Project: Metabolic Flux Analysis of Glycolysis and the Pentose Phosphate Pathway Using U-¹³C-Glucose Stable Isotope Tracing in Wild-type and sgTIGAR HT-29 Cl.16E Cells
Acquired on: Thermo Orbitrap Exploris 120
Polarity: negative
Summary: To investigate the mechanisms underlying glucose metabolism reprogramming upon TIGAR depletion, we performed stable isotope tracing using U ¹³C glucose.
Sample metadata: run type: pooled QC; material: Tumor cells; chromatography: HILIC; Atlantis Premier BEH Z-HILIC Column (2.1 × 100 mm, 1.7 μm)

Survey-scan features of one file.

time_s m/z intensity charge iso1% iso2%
251 222.7938 9.7e4 - - -
251 178.0065 9.7e4 - - -
251 341.0942 1.5e5 - - -
251 201.0514 1.2e5 - - -
251 203.0741 1.1e5 - - -
251 304.0394 9.2e4 - - -
251 387.5401 5.7e4 - - -
252 223.2445 1.1e5 - - -
253 304.6608 1.0e5 - - -
253 206.0045 1.5e5 - - -
253 293.0042 1.2e5 - - -
254 222.9852 1.1e5 - - -
254 288.9789 6.9e4 - - -
255 304.9676 1.3e5 - - -
255 250.9758 7.7e4 - - -
255 304.6647 1.0e5 - - -
255 386.5142 5.1e4 - - -
255 223.0425 1.4e5 - - -
255 387.0774 1.1e5 - - -
255 223.2410 5.7e4 - - -
256 209.0542 2.3e5 - - -
256 305.1624 1.2e5 - - -
256 227.0737 6.6e4 - - -
256 223.0386 2.1e5 - - -
256 223.0557 1.3e5 - - -
256 212.0906 7.1e4 - - -
257 202.0740 7.4e4 - - -
258 223.1020 5.3e4 - - -
258 200.0602 5.2e4 - - -
258 155.0323 8.5e4 - - -
258 370.0113 5.4e4 - - -
258 222.7919 4.0e4 - - -
258 365.0312 1.2e5 - - -
259 288.0079 1.3e5 - - -
259 354.0219 8.2e4 - - -
259 284.0303 5.4e4 - - -
259 212.0541 5.3e4 - - -
259 202.0586 5.0e4 - - -
259 171.0273 8.0e4 - - -
260 223.0466 6.3e4 - - -
